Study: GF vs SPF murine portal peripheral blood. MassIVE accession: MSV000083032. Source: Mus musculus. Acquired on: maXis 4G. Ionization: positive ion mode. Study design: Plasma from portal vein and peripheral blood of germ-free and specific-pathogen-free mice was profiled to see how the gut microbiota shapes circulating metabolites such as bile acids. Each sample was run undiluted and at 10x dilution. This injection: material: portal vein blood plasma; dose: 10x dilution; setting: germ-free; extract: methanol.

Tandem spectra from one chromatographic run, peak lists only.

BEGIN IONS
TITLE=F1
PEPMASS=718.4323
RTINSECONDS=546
718.4246 36
716.4493 4
715.4382 3
478.3344 2
393.2985 2
206.0853 2
185.0787 6
184.0746 100
125.0010 10
86.0982 6
END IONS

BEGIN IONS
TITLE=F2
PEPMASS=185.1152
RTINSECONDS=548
185.1154 100
180.0191 8
166.9864 8
163.9378 14
163.1096 12
161.9029 8
153.9566 9
151.0825 9
149.1305 14
144.9914 9
144.0022 8
142.9626 10
132.0855 7
127.9758 12
125.1019 9
118.9703 7
116.0059 10
111.0460 15
109.0651 11
100.9711 9
97.0665 13
84.9576 9
END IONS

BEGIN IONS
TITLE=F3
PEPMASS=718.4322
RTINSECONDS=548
718.4296 44
716.4091 6
678.3849 8
658.3761 6
555.9465 5
536.2333 5
442.2390 6
416.2627 4
400.8975 5
387.0901 6
381.2343 5
347.1348 5
309.2804 8
272.0092 6
248.0140 5
245.0739 5
244.0473 4
186.9959 7
184.0743 100
181.0242 5
163.1461 4
101.0277 6
END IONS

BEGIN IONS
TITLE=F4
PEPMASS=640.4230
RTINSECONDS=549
640.4247 21
638.4432 16
638.3936 8
637.3907 15
622.9603 7
555.1033 7
499.2865 8
498.2914 11
481.2858 27
480.2734 47
478.3282 10
469.0914 8
462.2631 17
381.2115 7
357.9236 7
337.2612 13
337.1131 9
335.2404 10
282.2496 8
184.0746 100
126.0245 13
125.0000 18
END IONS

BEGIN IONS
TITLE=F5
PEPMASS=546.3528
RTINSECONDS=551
546.3508 100
544.3719 4
543.8370 13
543.3480 5
526.9944 9
524.3738 4
488.2754 16
487.2763 37
487.1838 5
485.1222 4
478.7394 6
475.7581 5
418.1920 5
395.6844 4
363.0490 5
360.3273 5
342.3076 4
341.3110 13
185.1129 4
146.9814 7
104.1076 34
86.0939 9
END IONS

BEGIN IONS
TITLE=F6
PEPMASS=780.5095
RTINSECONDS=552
780.5083 100
736.0402 17
693.9874 50
581.7883 7
534.2849 7
529.2632 7
333.1739 8
281.2528 9
277.2160 13
258.0055 7
237.0749 7
233.1909 13
227.1247 8
206.0626 7
199.1030 7
199.0563 11
184.0757 37
170.0531 13
161.1376 7
151.0090 7
136.9303 7
89.0622 9
END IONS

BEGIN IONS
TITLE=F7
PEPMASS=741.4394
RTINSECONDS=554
741.4423 100
739.0939 2
738.9189 4
738.5086 5
615.7610 3
613.1334 3
560.3893 2
559.3634 4
546.3716 3
464.2317 2
409.0529 2
309.2868 3
281.0442 3
265.1238 2
258.1004 2
213.0695 2
196.8844 2
184.0738 18
177.1163 3
123.0448 2
121.0628 2
86.0966 7
END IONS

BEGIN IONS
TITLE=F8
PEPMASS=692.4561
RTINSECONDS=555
692.4550 80
690.4418 14
674.6947 3
626.1964 3
625.3141 4
362.2180 3
315.1798 3
305.2479 3
282.9344 3
277.2143 7
233.1859 8
205.1067 3
185.0780 3
184.0744 100
183.7784 3
170.0533 3
168.0438 3
166.0619 4
147.0777 4
124.9991 4
119.0494 3
113.1310 3
END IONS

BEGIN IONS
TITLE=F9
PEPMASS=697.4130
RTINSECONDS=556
697.4143 100
695.4770 2
694.5084 2
694.4396 5
693.4637 3
693.1445 2
625.3182 4
612.2399 2
596.6401 2
557.2830 2
445.9841 2
388.0224 2
360.8692 2
352.1601 2
327.1439 2
184.0744 16
179.1206 2
177.0898 2
155.0322 3
152.0339 2
124.0803 2
97.0649 2
END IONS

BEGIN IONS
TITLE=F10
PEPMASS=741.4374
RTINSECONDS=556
741.4374 100
647.4387 9
615.6158 9
478.7152 12
403.9017 14
359.9352 9
322.2404 10
321.2368 11
246.8740 13
235.1362 10
210.1109 9
184.0750 74
184.0475 9
176.9691 13
170.0605 14
167.0558 11
161.0815 9
153.0951 11
133.0926 9
125.1316 10
123.1143 10
75.0422 11
END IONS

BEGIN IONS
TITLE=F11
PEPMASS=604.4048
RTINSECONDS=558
604.4077 100
588.9999 4
559.3907 8
465.3548 7
447.2594 10
386.2851 4
321.2413 8
311.2158 4
277.2195 9
233.1892 21
221.1443 6
207.0975 5
184.0740 14
177.1300 8
165.0948 8
147.0812 6
133.0826 8
121.0682 4
119.0829 4
104.1057 5
90.0697 5
89.0614 5
END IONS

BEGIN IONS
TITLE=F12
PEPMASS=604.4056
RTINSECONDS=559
604.4093 100
590.6161 5
578.8315 5
481.2561 6
464.3377 7
447.2458 7
439.7453 5
435.7613 6
412.8736 6
395.1523 7
382.0573 7
307.2581 6
277.2187 6
272.0536 5
233.1911 13
223.1402 7
217.1087 7
184.0753 16
163.0866 7
147.0802 9
133.0845 7
89.0581 10
END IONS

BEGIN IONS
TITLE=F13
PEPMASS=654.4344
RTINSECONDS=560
654.4345 42
550.3491 2
478.3257 2
260.9846 2
240.0954 2
187.0963 2
185.0774 5
184.0744 100
125.0004 3
86.0960 3
END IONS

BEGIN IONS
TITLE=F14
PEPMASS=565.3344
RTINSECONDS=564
565.3384 100
528.8017 9
508.1430 7
501.2178 7
448.2203 10
435.2275 7
435.1955 8
412.0454 8
392.1570 8
341.1988 7
339.1458 7
317.2807 7
303.1174 8
273.1166 8
251.8370 7
247.0119 8
236.0218 7
231.0276 8
223.0424 7
202.9680 7
170.0576 12
86.0983 7
END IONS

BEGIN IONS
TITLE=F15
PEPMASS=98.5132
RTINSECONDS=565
97.0104 26
96.0106 46
95.0131 12
88.0088 13
87.0054 100
86.0091 10
82.9944 13
77.9996 25
END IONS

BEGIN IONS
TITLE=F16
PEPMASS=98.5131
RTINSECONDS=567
97.0106 38
96.0115 100
87.0062 81
86.0064 16
83.9981 20
77.9988 13
END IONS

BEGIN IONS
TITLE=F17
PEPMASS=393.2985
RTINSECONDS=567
393.2972 100
380.2640 6
373.0372 4
353.0774 6
350.8267 4
349.0122 4
345.2123 6
326.0100 5
315.0150 6
282.8522 5
260.0497 4
255.9947 5
249.0426 6
220.0862 4
203.0268 6
197.0506 5
190.9142 5
176.0888 5
175.9563 7
155.0162 5
96.0950 5
86.0984 12
END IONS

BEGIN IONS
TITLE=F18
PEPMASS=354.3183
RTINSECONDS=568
331.2988 100
330.0475 15
314.2921 14
313.2882 21
260.0572 15
257.2335 14
245.1455 14
235.1859 20
233.0713 33
203.1264 15
200.8555 14
195.9712 14
177.0991 22
147.0852 17
131.0857 16
125.1392 18
119.0797 15
117.0729 53
99.0633 18
77.0061 37
76.0299 16
75.0260 30
END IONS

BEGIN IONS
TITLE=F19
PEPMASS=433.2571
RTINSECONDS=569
433.2542 100
394.2921 6
379.2346 4
315.2287 4
270.1202 4
269.0284 4
259.0305 6
237.1108 5
214.9864 4
212.9882 4
210.1291 4
199.0649 4
195.0020 4
184.0723 6
179.8923 4
177.1106 4
169.0895 4
166.0938 11
165.0925 5
163.0038 4
149.0166 4
131.0020 4
END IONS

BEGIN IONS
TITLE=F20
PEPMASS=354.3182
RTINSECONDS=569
349.3090 16
335.2662 23
334.3347 17
332.3083 17
332.2471 14
331.3016 100
314.2129 13
313.2925 37
309.6732 20
292.8615 15
222.9556 13
197.1168 13
197.0415 14
190.9986 15
171.1002 14
137.0645 13
130.9977 14
117.0720 23
99.9896 14
93.0592 16
85.0472 19
77.0062 21
END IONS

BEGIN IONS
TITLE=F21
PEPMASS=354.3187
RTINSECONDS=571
354.3208 78
349.3136 22
331.3039 100
314.2975 28
313.2973 31
311.1956 15
271.2390 16
211.1826 17
177.0343 14
170.9991 15
149.1021 16
147.0845 23
145.9579 16
135.0830 16
131.0881 20
113.0791 23
99.0617 22
96.0242 15
95.0174 38
89.0424 22
77.0070 14
75.0272 39
END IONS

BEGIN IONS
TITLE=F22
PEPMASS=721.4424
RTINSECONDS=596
721.4362 76
719.4714 11
718.4698 16
523.5330 5
463.2707 5
429.7480 4
375.1959 5
375.0126 4
316.1743 5
310.2831 14
309.2766 69
273.2619 5
201.0781 6
185.0752 5
184.0740 100
177.1132 4
143.0535 5
140.0683 5
133.0842 15
127.0377 6
95.0518 8
89.0609 11
END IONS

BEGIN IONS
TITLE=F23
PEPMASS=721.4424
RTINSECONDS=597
721.4374 100
719.4699 28
718.4706 23
710.9467 14
710.4420 7
677.1038 10
658.6932 11
575.1376 7
481.2649 10
421.1997 8
394.3046 7
350.1629 8
331.0485 8
316.6850 8
310.2863 14
309.2787 75
185.0778 24
184.0739 72
177.1205 10
134.0899 10
133.0884 18
87.0423 12
END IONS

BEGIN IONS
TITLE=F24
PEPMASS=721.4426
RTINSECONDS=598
721.4352 100
719.4719 16
718.9324 7
718.4670 17
710.9391 11
710.4352 7
709.2682 5
690.5872 5
592.2202 5
375.2057 14
334.1788 5
309.2798 52
287.1557 6
243.1355 6
242.8865 6
184.0733 34
179.1302 5
177.1117 12
137.0609 5
133.0865 19
89.0610 10
86.0982 5
END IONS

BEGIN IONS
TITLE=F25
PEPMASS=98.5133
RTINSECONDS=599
97.0113 9
96.0111 100
87.0043 91
83.0050 12
78.0008 38
END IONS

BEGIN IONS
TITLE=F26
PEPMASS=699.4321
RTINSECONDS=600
697.4136 75
696.4228 17
667.9533 20
657.0663 16
596.6685 16
539.3019 17
535.6963 18
520.3610 16
516.3698 18
401.1910 20
388.2141 16
357.0970 15
311.2789 22
309.2783 100
248.8452 15
247.2516 15
229.1413 16
184.0768 73
146.0914 20
133.0825 22
89.0613 51
81.0744 18
END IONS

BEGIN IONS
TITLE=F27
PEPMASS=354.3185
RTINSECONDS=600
354.3205 58
349.3139 15
332.3058 30
331.3028 100
315.3086 6
314.2955 7
313.2928 21
295.2828 10
242.0710 5
147.0881 11
145.1094 8
135.0877 7
131.0917 8
129.0800 8
123.0450 5
117.0754 9
113.0781 11
99.0642 10
97.1046 5
95.0180 20
85.1027 15
77.0064 12
END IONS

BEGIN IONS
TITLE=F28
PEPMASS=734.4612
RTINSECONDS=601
734.4552 26
731.9081 3
731.4241 4
699.9359 3
651.2123 2
579.1096 3
348.2223 3
339.1472 3
324.8872 3
309.2811 6
277.1526 3
266.2588 3
251.1238 3
209.1167 3
204.0880 3
185.0788 13
184.0736 100
149.1367 3
124.9983 4
109.0647 4
102.0670 3
86.0989 6
END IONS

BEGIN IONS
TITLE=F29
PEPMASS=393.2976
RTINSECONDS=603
393.2990 100
391.6898 11
391.2407 9
366.9557 8
360.0012 9
349.0994 8
320.1100 8
303.0420 9
273.2103 8
267.0856 8
255.0463 10
232.9567 8
209.0441 9
207.0989 9
205.1204 15
198.0146 11
196.9871 10
186.9513 11
184.0758 13
173.0761 11
168.9972 8
115.0378 8
END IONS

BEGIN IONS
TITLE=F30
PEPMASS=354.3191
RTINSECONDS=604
354.3230 38
332.3025 20
331.3044 100
321.7580 8
313.2911 38
298.6872 9
296.1285 9
195.0749 7
185.1767 7
157.0126 11
146.1079 7
131.0907 27
117.0745 24
115.0586 7
114.0818 13
113.0796 11
108.0496 7
103.0577 9
99.0635 13
95.0881 7
89.0411 15
75.0286 25
END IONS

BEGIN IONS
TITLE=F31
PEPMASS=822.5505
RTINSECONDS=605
822.5576 21
820.5375 5
805.5507 3
804.5484 5
802.5203 3
185.0790 4
184.0739 100
166.0627 4
124.9996 9
86.0994 4
END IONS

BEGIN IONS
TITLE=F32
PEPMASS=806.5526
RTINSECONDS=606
806.5538 27
804.5402 7
185.0773 6
184.0740 100
124.9998 5
86.0988 3
END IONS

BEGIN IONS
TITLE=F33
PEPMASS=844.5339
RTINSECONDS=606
844.5366 14
842.5101 4
808.0055 16
688.3815 3
509.1385 3
500.2861 2
495.1716 2
313.2768 2
267.2661 2
227.9315 2
217.1263 2
186.0773 4
185.0726 4
184.0739 100
125.0008 4
87.0453 2
86.1007 3
END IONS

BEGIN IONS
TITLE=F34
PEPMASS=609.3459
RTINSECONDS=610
607.3223 55
597.3184 69
550.1768 81
506.2765 63
506.0494 55
503.1841 55
488.7628 54
479.3279 66
442.7733 100
425.3249 52
358.7104 61
315.1408 54
283.2610 55
279.8204 66
275.1326 61
264.1751 60
195.0217 66
191.0381 73
170.1088 49
122.0686 61
87.0825 94
80.9486 55
END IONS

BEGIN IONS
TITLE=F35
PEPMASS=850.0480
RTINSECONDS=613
850.0436 30
848.4672 7
847.5519 11
846.5583 15
845.1497 6
809.0081 20
808.0007 91
572.2762 8
554.2488 6
508.2035 6
491.3009 6
434.3404 8
431.9537 6
359.9451 7
338.1252 7
313.2104 6
295.0797 6
212.8953 6
184.0748 100
155.0683 5
124.9990 8
97.0669 6
END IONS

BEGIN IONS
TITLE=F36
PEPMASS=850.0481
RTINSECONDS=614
850.0472 13
847.8165 6
846.5336 11
845.2463 5
816.5127 5
815.5695 7
808.9903 16
807.9995 70
675.9909 5
594.2136 5
451.9540 7
441.1159 6
429.9493 5
392.9163 6
319.9346 8
195.8842 7
185.0814 9
184.0743 100
153.0247 6
118.0569 6
94.9383 6
86.0989 10
END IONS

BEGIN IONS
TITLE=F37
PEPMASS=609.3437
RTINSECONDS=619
607.3249 100
606.4349 63
587.4240 53
478.9911 54
478.2300 69
435.7403 71
407.3171 79
378.2061 53
377.2117 57
371.0965 56
360.7934 68
283.2682 53
268.0983 68
251.1197 59
239.0346 60
225.1109 57
213.9882 63
143.0830 76
135.0501 72
126.0368 53
97.1023 53
86.0998 56
END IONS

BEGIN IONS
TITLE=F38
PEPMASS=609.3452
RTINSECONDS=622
609.3422 100
607.3303 10
606.7026 7
542.5707 7
507.1811 7
452.6620 7
437.6831 7
418.2097 9
400.4339 9
360.2162 9
322.0446 10
283.2598 10
282.2778 11
254.8621 9
239.1005 7
232.9444 7
213.0073 7
193.1273 7
170.9977 8
149.0624 8
109.0652 12
85.1000 7
END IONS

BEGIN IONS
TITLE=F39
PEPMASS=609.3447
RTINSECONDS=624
609.3533 100
607.3227 12
605.4490 7
519.3607 8
475.2661 9
411.1902 7
410.1941 7
402.0709 8
338.1822 7
304.2773 9
293.1422 8
284.2675 7
282.2816 11
282.2181 7
268.9779 7
238.9699 12
225.0530 9
184.0720 8
153.1282 7
136.0545 7
103.0762 7
85.1011 13
END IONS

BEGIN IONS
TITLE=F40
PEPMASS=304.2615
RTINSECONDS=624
304.2614 100
266.8796 12
265.9878 11
259.2213 11
239.1674 14
236.0974 15
219.7426 4
217.0504 16
213.1208 17
191.8678 13
189.0909 10
189.0415 14
189.0212 12
188.9459 7
186.0511 9
185.0281 12
174.9505 19
150.9403 12
81.0689 4
END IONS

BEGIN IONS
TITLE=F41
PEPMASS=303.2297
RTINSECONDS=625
303.2314 100
301.1599 9
281.9362 13
281.0551 11
276.0348 8
270.0820 14
267.9017 9
247.1012 3
227.1404 9
221.1517 10
212.1937 11
204.8165 8
202.8430 12
192.1906 13
185.0846 16
175.9791 9
153.0062 17
139.1119 11
124.0413 12
81.0324 10
END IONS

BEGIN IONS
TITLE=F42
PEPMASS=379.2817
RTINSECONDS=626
379.2822 100
377.2676 24
377.1556 26
362.8965 22
340.3578 20
337.2035 20
331.2086 19
323.1023 20
321.0778 22
253.1069 25
251.9650 20
231.0939 28
212.0313 22
192.9834 19
187.0975 19
184.9886 19
181.0833 19
174.9027 19
124.0376 20
119.0510 22
100.0804 25
77.0072 19
END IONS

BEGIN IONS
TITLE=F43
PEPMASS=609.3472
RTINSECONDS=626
609.3462 100
607.3390 10
607.3184 10
607.2874 6
607.0960 6
606.0448 6
570.9531 7
395.2674 6
344.3366 6
329.9000 6
329.1861 6
300.8391 6
299.1070 6
261.1856 6
228.0066 7
185.0123 6
183.0597 6
161.9889 6
155.0684 6
131.0893 6
129.0049 7
83.0866 11
END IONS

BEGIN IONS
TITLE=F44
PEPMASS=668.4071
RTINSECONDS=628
668.4031 100
665.3860 10
644.7272 9
634.3244 14
623.8262 9
518.0599 9
437.2066 10
429.7669 10
420.9790 13
415.1423 9
310.2786 17
309.2788 16
307.2028 9
296.1501 9
283.1508 9
273.1762 9
200.0364 9
184.0749 20
153.0898 9
136.0826 9
133.0878 12
121.0132 15
END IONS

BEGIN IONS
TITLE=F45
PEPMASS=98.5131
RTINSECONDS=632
97.0123 16
96.0082 22
89.0038 13
88.0042 5
87.0056 100
77.9993 25
END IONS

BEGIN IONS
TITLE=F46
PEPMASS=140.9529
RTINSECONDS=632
140.9537 100
129.9788 9
127.9706 17
118.9642 11
117.9449 4
101.0252 14
84.0541 11
83.9309 14
80.9476 12
END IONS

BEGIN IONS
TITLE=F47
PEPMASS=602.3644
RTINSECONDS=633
602.3652 100
591.3656 11
536.7729 12
500.1439 10
480.2021 12
478.3159 10
461.1625 12
397.2282 12
322.2337 11
313.1363 18
309.2805 37
298.2206 12
254.1413 13
239.0875 12
235.1307 11
230.1170 12
216.9831 10
211.0472 10
163.0735 18
133.0914 20
124.9983 12
109.0642 11
END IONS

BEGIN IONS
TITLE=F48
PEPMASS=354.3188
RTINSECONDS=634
354.3212 42
349.3121 20
333.3076 6
332.3041 27
331.3022 100
314.2906 7
313.2946 36
295.2847 6
264.2697 16
240.2516 5
184.0764 21
147.0872 7
131.0902 15
117.0711 12
113.0772 4
107.0523 5
99.0636 11
97.1000 5
95.0182 6
79.0224 5
77.0062 14
75.0273 5
END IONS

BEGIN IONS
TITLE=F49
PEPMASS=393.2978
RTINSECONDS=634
393.2987 100
391.2078 7
389.7699 5
371.2676 7
370.0756 5
369.9355 5
369.2897 5
359.7825 8
359.2818 5
350.2813 5
349.1779 5
339.1192 7
296.8625 6
295.9196 6
281.0162 6
260.7073 5
242.1482 6
203.0500 5
193.0895 7
184.0756 9
156.9990 8
153.0205 6
END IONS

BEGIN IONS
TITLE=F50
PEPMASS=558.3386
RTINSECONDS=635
558.3354 100
556.3602 3
555.2789 5
547.3443 4
527.2846 3
502.3679 5
497.1821 4
475.7217 4
464.7715 3
419.2237 3
417.2067 3
380.2985 3
354.1418 3
309.2847 8
287.0008 3
277.0609 3
255.9903 3
250.8908 3
165.0961 4
156.9939 3
97.1034 3
89.0590 5
END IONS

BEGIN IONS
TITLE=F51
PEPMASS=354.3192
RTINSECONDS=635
354.3222 36
349.3058 10
332.3051 23
331.3026 100
314.2985 10
313.2927 34
295.2856 5
264.2648 8
185.0809 5
184.0738 32
165.1008 5
147.0827 13
145.1031 12
135.0827 5
129.0742 5
124.9994 7
117.0733 8
113.0810 5
99.0649 8
97.1023 6
95.0168 10
77.0080 18
END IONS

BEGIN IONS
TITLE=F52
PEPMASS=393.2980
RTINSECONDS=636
393.2988 100
391.1884 4
376.0428 6
373.2575 5
371.3254 5
371.2622 8
368.7896 5
364.9643 4
362.7594 6
359.2753 4
351.2816 6
333.3099 4
318.9820 5
281.1712 4
277.2739 4
251.1165 4
231.1569 6
191.0634 4
190.0356 5
184.0755 18
172.9929 4
137.0589 4
END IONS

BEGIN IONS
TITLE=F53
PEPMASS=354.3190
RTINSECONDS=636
354.3180 42
349.3134 13
333.3071 6
332.3038 26
331.3020 100
314.2995 8
313.2891 23
296.2815 6
295.2847 11
264.2710 17
184.0740 32
147.0848 16
131.0889 11
124.9995 6
117.0753 6
113.0780 6
99.0629 8
97.1031 8
95.0170 11
93.0383 5
77.0069 12
75.0271 7
END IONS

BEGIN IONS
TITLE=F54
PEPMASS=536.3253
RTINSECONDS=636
536.3247 100
533.3079 3
525.3282 6
385.2371 4
375.2086 5
368.7891 5
343.7219 3
341.1527 3
323.2529 4
321.0588 3
309.9550 3
309.2813 3
297.2399 3
282.2999 3
207.1452 3
205.0932 3
200.9756 3
199.1257 3
198.9749 3
182.0912 4
133.0876 3
89.0598 4
END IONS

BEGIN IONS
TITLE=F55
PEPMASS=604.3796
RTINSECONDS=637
602.8636 100
602.3544 54
601.5287 38
601.4816 46
549.1695 34
486.2538 46
427.2183 37
416.8866 36
387.1975 44
367.1762 36
361.3209 46
357.1742 37
310.2827 57
309.2761 100
303.1221 36
276.9983 37
225.0393 40
188.1043 46
184.0729 58
127.9613 45
121.1055 37
87.0524 35
END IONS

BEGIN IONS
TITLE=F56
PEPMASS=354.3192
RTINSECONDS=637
354.3203 49
349.3129 12
343.2813 3
332.3087 12
331.3032 100
314.2978 10
313.2927 26
279.1566 3
265.2747 8
264.2726 14
251.2687 4
184.0750 24
167.1750 3
149.1021 3
147.0856 18
131.0908 11
118.0709 4
117.0749 5
113.0788 5
95.0173 3
93.0369 3
77.0060 8
END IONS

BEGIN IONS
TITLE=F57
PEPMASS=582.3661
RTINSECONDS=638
582.3651 100
580.3458 32
493.2256 5
478.3276 8
463.2569 5
417.2909 8
380.2662 9
353.1132 7
351.1693 7
309.2789 47
297.1346 8
294.1196 8
290.0051 7
282.2693 6
240.0900 7
232.1210 5
184.0742 7
133.0867 14
119.0083 6
95.0857 6
85.1060 7
80.0551 6
END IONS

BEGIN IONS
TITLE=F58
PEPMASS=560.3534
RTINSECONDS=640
560.3540 100
558.8315 12
558.3408 18
502.0381 5
430.2755 7
415.2602 7
414.6778 5
409.7443 8
393.2133 8
380.0493 7
361.1795 6
309.2864 17
267.1599 6
265.1724 7
243.1188 7
241.0186 7
226.0414 6
184.0760 5
177.1125 5
165.1014 6
153.0958 5
81.0710 5
END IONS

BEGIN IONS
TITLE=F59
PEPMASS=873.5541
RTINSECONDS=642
873.5549 100
871.5834 5
871.3866 6
871.2647 7
870.5775 9
870.5063 8
700.2731 6
544.3217 7
493.2827 6
346.0911 6
287.1653 6
212.9755 5
203.1761 7
196.1094 6
186.0766 6
185.0861 5
184.0740 68
183.1108 6
181.0267 5
124.9988 7
99.0811 6
87.1022 12
END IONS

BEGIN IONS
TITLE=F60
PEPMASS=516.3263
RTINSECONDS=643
516.3270 100
514.3166 10
427.0277 8
392.8150 7
387.2300 8
368.2942 7
367.2090 8
361.2787 7
330.1538 7
276.0761 7
254.1355 7
240.9172 6
232.9582 7
219.7988 9
190.9668 6
185.0888 7
171.0177 8
166.9534 10
153.0502 7
137.0561 7
126.0284 12
123.0854 7
END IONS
